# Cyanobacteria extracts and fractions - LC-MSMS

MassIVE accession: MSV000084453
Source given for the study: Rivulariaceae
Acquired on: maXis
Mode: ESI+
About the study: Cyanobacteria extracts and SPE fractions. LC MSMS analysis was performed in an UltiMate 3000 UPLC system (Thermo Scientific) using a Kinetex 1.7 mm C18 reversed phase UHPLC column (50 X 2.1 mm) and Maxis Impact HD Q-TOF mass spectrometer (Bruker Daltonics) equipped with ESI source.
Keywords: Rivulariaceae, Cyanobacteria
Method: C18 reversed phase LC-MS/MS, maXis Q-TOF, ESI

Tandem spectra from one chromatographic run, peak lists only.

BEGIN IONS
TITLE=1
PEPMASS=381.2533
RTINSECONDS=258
95.055 1
98.957 1
115.929 1
158.903 1
160.901 1
171.040 35
172.043 2
173.056 9
174.063 1
222.967 1
242.940 1
319.213 1
339.182 3
363.244 2
368.978 1
381.253 100
END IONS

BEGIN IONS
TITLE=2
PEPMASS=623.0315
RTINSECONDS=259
289.931 5
331.944 9
351.951 6
373.956 4
393.964 19
413.971 12
415.966 11
455.982 14
457.978 4
475.990 19
477.985 30
540.003 84
541.007 9
558.016 27
623.032 100
END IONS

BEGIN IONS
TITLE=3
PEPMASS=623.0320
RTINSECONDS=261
269.922 4
289.931 5
291.925 4
331.944 10
351.951 8
353.947 4
373.957 4
393.963 16
413.970 12
415.965 12
455.981 17
457.977 4
475.990 18
477.986 32
540.004 89
541.005 10
558.016 27
623.031 100
END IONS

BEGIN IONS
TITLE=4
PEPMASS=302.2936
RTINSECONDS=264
88.043 5
102.060 3
106.056 8
110.071 3
148.987 4
158.905 4
165.028 4
182.080 3
183.096 3
234.921 6
258.263 5
260.920 4
263.826 3
284.283 15
285.285 5
300.279 3
302.294 100
END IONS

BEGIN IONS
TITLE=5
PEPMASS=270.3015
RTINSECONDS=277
84.925 1
97.961 2
102.097 2
114.097 1
114.888 1
119.055 1
184.186 4
186.201 32
187.205 4
206.910 2
224.921 1
270.302 100
END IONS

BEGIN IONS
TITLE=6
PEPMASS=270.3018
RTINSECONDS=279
84.927 1
85.067 1
97.959 1
102.097 2
130.974 1
144.904 1
158.904 1
184.184 3
186.201 26
186.235 1
187.204 5
188.899 1
270.302 100
END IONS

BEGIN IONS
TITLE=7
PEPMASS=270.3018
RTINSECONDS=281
100.081 1
102.097 3
114.890 1
130.974 1
158.905 1
160.901 1
184.185 3
186.201 33
187.205 3
217.057 1
226.232 1
254.231 1
270.302 100
END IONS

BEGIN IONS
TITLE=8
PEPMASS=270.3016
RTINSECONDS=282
81.036 1
84.923 2
102.097 4
132.902 1
156.865 2
176.987 2
184.186 2
186.200 29
187.204 6
188.895 1
194.929 1
206.105 1
226.236 2
270.301 100
END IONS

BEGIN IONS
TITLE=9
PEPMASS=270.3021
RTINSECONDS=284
84.928 3
97.959 4
132.901 2
158.166 3
160.904 3
168.928 2
184.185 4
186.200 32
186.925 2
187.204 9
196.923 2
270.302 100
END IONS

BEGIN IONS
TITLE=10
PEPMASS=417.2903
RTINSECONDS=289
88.007 5
106.019 53
107.056 5
109.073 4
116.005 15
119.060 10
121.072 6
135.090 11
139.086 5
145.036 100
146.038 5
163.051 7
219.193 5
220.918 5
237.205 47
238.209 10
266.235 28
381.269 5
END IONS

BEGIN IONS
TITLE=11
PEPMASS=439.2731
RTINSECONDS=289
128.004 6
180.915 3
207.018 4
253.136 3
352.237 35
353.241 7
378.274 3
409.258 3
421.262 10
437.182 5
439.272 100
END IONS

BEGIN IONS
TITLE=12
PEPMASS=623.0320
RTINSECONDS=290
289.931 5
331.944 9
351.951 7
353.948 4
373.955 4
393.963 17
413.970 10
415.967 11
455.983 15
457.980 4
475.989 16
477.986 30
540.004 76
541.006 8
558.014 25
623.032 100
END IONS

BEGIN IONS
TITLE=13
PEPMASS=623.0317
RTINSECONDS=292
289.931 6
290.916 4
291.926 4
331.943 10
333.939 4
351.950 9
373.957 4
393.963 19
413.971 11
415.966 11
455.983 16
457.978 5
475.990 18
477.985 31
540.004 84
541.007 11
558.015 28
623.031 100
END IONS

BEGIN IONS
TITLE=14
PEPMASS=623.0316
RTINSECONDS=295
289.931 5
331.944 9
351.949 6
353.945 4
393.964 17
395.960 4
413.970 11
415.966 11
455.983 15
457.977 6
475.990 19
477.985 31
540.004 82
541.006 9
558.014 26
623.032 100
END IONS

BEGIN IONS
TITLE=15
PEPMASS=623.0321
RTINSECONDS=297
269.923 3
289.931 5
331.944 9
333.940 4
351.951 6
353.947 4
393.963 17
413.971 11
415.967 12
455.983 14
457.978 5
475.991 16
477.985 31
540.004 77
541.006 9
558.015 24
623.032 100
END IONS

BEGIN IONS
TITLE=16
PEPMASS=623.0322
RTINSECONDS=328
289.930 6
331.944 9
351.951 8
393.963 18
413.971 13
415.966 11
455.983 16
457.979 5
475.990 17
477.985 31
478.987 4
540.004 77
541.006 10
558.015 26
559.018 4
623.032 100
END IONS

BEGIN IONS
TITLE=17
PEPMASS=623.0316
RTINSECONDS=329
289.930 5
290.915 4
331.943 11
333.939 4
351.951 7
353.947 4
393.963 18
413.970 12
415.965 11
455.983 17
457.978 5
475.990 16
477.985 31
478.984 4
540.004 79
541.006 8
558.015 25
623.032 100
END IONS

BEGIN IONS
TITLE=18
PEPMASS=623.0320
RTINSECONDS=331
269.924 4
289.931 5
331.942 8
351.949 5
353.947 3
393.963 16
395.959 3
413.971 10
415.968 10
455.983 13
457.977 5
475.990 16
477.986 26
478.984 4
540.004 74
541.007 8
558.016 22
623.032 100
END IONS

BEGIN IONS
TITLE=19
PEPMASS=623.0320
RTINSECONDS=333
289.931 4
290.914 4
331.943 7
351.951 6
373.958 3
393.964 15
413.970 12
415.966 10
455.984 14
457.979 4
475.989 15
477.985 27
478.984 3
540.004 80
541.007 7
558.016 21
623.032 100
END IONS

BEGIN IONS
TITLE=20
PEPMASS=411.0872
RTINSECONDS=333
80.917 2
177.193 2
336.958 3
399.363 2
411.088 100
END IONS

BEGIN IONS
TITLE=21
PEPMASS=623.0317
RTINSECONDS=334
289.931 5
331.943 11
351.951 6
393.963 15
413.970 10
415.967 9
455.983 15
457.978 5
475.989 17
477.985 29
478.982 4
540.004 78
541.007 10
558.016 25
623.032 100
END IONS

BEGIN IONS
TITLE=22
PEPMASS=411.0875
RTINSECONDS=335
162.897 5
188.897 5
225.026 5
409.207 5
411.088 100
END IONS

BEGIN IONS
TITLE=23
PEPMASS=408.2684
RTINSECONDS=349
81.036 17
83.051 31
93.037 6
95.019 9
95.054 80
96.056 10
97.069 12
107.054 8
109.071 30
123.050 5
123.088 10
133.076 7
137.070 14
137.106 6
188.071 16
203.161 12
221.172 100
222.175 28
END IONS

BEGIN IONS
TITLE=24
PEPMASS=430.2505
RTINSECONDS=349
95.055 4
107.056 2
109.070 1
158.939 2
188.899 1
203.160 1
208.038 1
221.173 27
222.175 4
223.182 1
276.074 5
291.094 2
312.216 5
340.215 5
358.226 58
359.231 10
428.201 2
430.250 100
END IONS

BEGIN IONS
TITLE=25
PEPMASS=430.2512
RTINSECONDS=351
70.038 2
162.896 2
188.898 3
203.159 2
221.172 23
222.177 3
290.967 2
312.218 3
340.210 6
358.227 52
359.228 15
360.238 3
430.251 100
END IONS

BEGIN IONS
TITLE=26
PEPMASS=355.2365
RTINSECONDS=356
84.926 7
90.944 6
168.030 5
179.961 5
220.921 5
251.152 6
287.178 5
311.169 5
312.901 5
329.191 16
331.206 6
355.236 100
END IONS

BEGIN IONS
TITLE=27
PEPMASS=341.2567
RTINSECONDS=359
339.188 11
341.258 100
END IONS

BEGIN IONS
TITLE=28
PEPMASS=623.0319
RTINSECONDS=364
287.936 4
289.931 5
331.943 10
351.949 5
393.963 16
395.959 4
413.971 11
415.966 10
455.983 14
457.979 5
475.990 18
477.985 29
540.004 80
541.006 9
558.016 26
623.031 100
END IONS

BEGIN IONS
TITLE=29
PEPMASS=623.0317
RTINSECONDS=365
289.931 5
331.944 8
351.951 6
353.947 4
393.963 15
413.972 11
415.965 11
455.983 14
457.979 4
475.989 16
477.986 25
540.004 79
541.005 9
558.016 23
559.020 4
623.031 100
END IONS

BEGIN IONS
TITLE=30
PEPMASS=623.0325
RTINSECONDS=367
125.964 4
289.930 6
329.948 4
331.944 10
351.952 8
353.948 5
373.958 4
393.964 18
413.972 14
415.966 12
455.982 16
457.979 6
475.990 19
477.986 32
540.004 87
541.007 9
558.016 27
623.032 100
END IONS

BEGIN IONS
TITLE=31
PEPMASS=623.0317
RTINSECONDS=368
289.930 5
331.943 8
351.952 7
393.963 16
395.960 4
413.972 10
415.966 10
455.983 14
457.978 6
475.989 16
477.985 27
478.984 4
540.004 76
541.006 8
558.015 25
623.032 100
END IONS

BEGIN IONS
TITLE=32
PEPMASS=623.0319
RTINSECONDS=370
289.930 5
331.943 9
351.951 7
373.957 4
393.963 17
395.960 4
413.971 12
415.966 12
455.983 15
457.977 5
475.990 19
477.985 31
478.984 3
540.004 86
541.005 12
558.016 27
559.017 4
623.032 100
END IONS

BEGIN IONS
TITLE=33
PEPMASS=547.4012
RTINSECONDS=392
293.166 38
294.170 7
311.178 100
312.182 17
329.190 75
330.193 12
331.195 2
END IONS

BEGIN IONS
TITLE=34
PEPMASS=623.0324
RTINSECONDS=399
269.923 4
289.931 6
329.949 4
331.944 11
351.953 6
353.947 4
393.964 18
413.971 12
415.967 11
455.983 16
457.980 5
475.990 19
477.986 34
478.983 5
540.004 84
541.005 11
558.015 27
623.032 100
END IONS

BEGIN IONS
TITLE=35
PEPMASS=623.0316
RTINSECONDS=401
269.923 4
289.931 6
331.943 9
333.939 3
351.951 6
353.948 4
393.964 20
413.971 13
415.965 12
455.982 13
457.978 5
475.990 19
477.986 32
478.983 4
540.004 81
541.005 8
558.015 29
623.032 100
END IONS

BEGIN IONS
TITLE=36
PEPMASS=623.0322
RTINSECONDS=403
289.930 6
331.944 8
351.951 6
393.962 18
395.959 4
413.970 11
415.966 11
455.982 16
457.978 5
475.989 19
477.985 29
540.004 78
541.006 10
558.016 27
623.031 100
END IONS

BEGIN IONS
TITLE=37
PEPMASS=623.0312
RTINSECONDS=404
287.933 4
289.930 6
331.944 10
351.950 7
393.964 18
413.970 13
415.966 12
455.983 14
457.978 4
475.989 17
477.986 29
478.987 4
540.004 77
541.006 9
558.016 25
623.032 100
END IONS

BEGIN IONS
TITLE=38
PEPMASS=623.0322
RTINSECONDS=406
269.924 4
289.931 5
331.944 10
351.951 7
353.946 4
373.958 4
393.963 18
413.971 10
415.967 11
455.983 15
457.978 5
475.990 20
477.985 30
478.984 4
540.004 79
541.005 10
558.015 25
623.032 100
END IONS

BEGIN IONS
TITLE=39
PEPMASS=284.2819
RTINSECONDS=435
67.018 6
81.036 6
88.043 10
228.881 5
233.880 6
240.253 21
284.282 100
END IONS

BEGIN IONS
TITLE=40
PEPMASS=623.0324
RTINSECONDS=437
289.930 6
331.944 11
351.950 8
353.946 4
373.957 4
393.964 18
413.970 12
415.966 11
455.983 17
457.979 5
475.990 18
477.986 32
478.987 4
540.003 85
541.008 10
558.015 27
623.032 100
END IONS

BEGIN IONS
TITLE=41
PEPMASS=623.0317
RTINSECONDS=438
269.924 4
289.931 5
291.927 4
331.944 10
351.950 6
393.964 19
413.971 12
415.966 11
455.983 17
457.980 5
475.989 18
477.985 29
478.984 4
540.004 78
541.008 10
558.015 28
559.018 4
623.032 100
END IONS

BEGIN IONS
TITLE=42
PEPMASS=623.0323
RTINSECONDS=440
289.931 5
331.943 8
333.940 4
351.952 7
393.964 21
395.960 4
413.972 12
415.965 11
455.983 16
457.979 6
475.990 18
477.985 30
478.983 5
540.004 84
541.008 9
558.015 28
559.015 4
623.031 100
END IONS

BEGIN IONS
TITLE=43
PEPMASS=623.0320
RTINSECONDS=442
287.935 4
289.932 6
331.943 11
351.951 8
353.947 4
373.958 4
393.964 17
395.958 4
413.971 12
415.967 13
455.984 17
457.979 5
475.989 19
477.986 31
540.004 82
541.007 9
558.016 27
623.032 100
END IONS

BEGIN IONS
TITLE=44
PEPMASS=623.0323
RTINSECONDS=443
269.923 4
287.934 4
289.931 5
331.943 9
351.952 6
353.947 4
393.963 15
395.959 4
413.971 12
415.966 10
455.983 16
457.980 4
475.989 20
477.986 32
540.004 87
541.006 11
558.015 28
623.032 100
END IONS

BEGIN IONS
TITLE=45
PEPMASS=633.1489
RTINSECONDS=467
132.961 3
226.940 3
294.854 6
329.232 5
346.775 3
633.150 100
END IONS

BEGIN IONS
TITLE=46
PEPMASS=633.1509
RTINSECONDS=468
184.869 2
225.040 1
242.830 1
252.863 1
282.808 1
286.004 1
294.849 1
346.779 1
355.070 1
356.064 2
357.063 1
361.016 1
362.847 1
633.150 100
END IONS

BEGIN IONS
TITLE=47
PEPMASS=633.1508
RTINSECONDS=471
184.869 15
270.849 2
284.806 2
319.124 3
346.780 5
357.060 2
362.851 3
630.532 2
633.151 100
END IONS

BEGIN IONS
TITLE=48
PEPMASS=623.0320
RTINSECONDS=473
289.931 6
291.927 4
331.942 12
351.950 7
353.945 4
373.956 4
393.964 21
395.959 4
413.971 12
415.966 11
455.982 18
457.979 5
475.990 19
477.985 33
540.004 82
541.006 8
558.015 26
623.031 100
END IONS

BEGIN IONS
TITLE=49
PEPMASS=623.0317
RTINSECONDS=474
289.931 5
331.944 10
351.950 8
353.946 5
393.964 16
413.971 10
415.966 11
455.982 14
457.979 4
475.989 17
477.984 31
478.987 4
540.003 85
541.004 9
558.016 26
623.031 100
END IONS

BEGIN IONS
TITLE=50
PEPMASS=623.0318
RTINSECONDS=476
125.964 4
287.935 4
289.929 6
331.945 9
333.940 4
351.951 6
353.947 4
393.963 17
413.969 13
415.966 11
455.982 18
457.978 6
475.990 20
477.986 33
540.004 85
541.007 10
558.015 26
623.031 100
END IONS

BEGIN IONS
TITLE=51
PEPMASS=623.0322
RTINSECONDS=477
269.925 4
287.935 4
289.930 5
331.944 8
351.951 6
393.964 16
413.971 13
415.966 11
455.983 14
457.980 4
475.990 17
477.986 28
540.004 77
541.006 8
558.015 25
559.018 4
623.032 100
END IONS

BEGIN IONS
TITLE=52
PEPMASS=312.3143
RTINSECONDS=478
102.063 5
184.869 12
197.083 4
214.201 4
256.252 4
268.284 11
312.315 100
END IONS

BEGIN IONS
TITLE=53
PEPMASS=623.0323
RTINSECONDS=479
289.930 4
290.913 4
331.943 8
351.949 6
373.956 4
393.963 16
413.970 11
415.965 10
455.983 12
457.981 4
475.991 18
477.985 27
540.003 71
541.006 9
558.015 25
623.032 100
END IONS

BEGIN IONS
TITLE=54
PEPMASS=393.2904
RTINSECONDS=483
121.001 3
148.998 100
150.002 11
182.871 4
184.868 19
256.122 3
END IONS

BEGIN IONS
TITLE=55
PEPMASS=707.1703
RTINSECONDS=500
149.018 1
184.869 3
200.932 4
225.042 1
252.860 1
268.984 1
284.801 5
285.805 1
299.044 1
301.045 1
310.820 1
355.065 1
356.065 1
357.059 4
359.019 1
443.298 2
447.122 1
707.171 100
END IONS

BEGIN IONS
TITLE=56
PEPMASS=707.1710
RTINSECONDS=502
184.865 1
200.933 1
223.045 1
245.133 1
282.034 1
282.804 1
284.802 1
285.001 1
285.803 1
285.998 1
346.783 1
355.061 1
357.063 1
359.023 1
361.023 1
373.093 1
404.728 1
707.171 100
END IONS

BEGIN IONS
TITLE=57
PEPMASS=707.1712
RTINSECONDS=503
158.940 3
184.868 9
185.868 3
190.884 2
200.931 5
227.026 2
284.801 13
285.809 4
336.919 3
346.780 3
350.797 3
352.790 3
357.063 3
361.028 3
372.092 3
446.709 4
447.702 3
707.171 100
END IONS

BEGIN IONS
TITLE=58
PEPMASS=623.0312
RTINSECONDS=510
289.930 4
331.944 6
351.950 5
393.963 15
413.971 11
415.967 8
455.983 12
457.979 4
475.989 12
477.984 25
540.004 74
541.007 7
558.014 22
623.032 100
END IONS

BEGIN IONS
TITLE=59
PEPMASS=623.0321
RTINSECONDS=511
289.931 4
331.943 9
351.951 7
353.945 4
393.963 16
413.970 10
415.967 11
455.983 16
457.978 5
475.990 16
477.986 30
478.983 4
540.005 79
541.009 13
558.015 27
623.033 100
END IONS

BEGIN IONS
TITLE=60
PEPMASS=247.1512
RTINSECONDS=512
107.031 6
124.060 100
148.063 26
165.092 13
189.094 5
END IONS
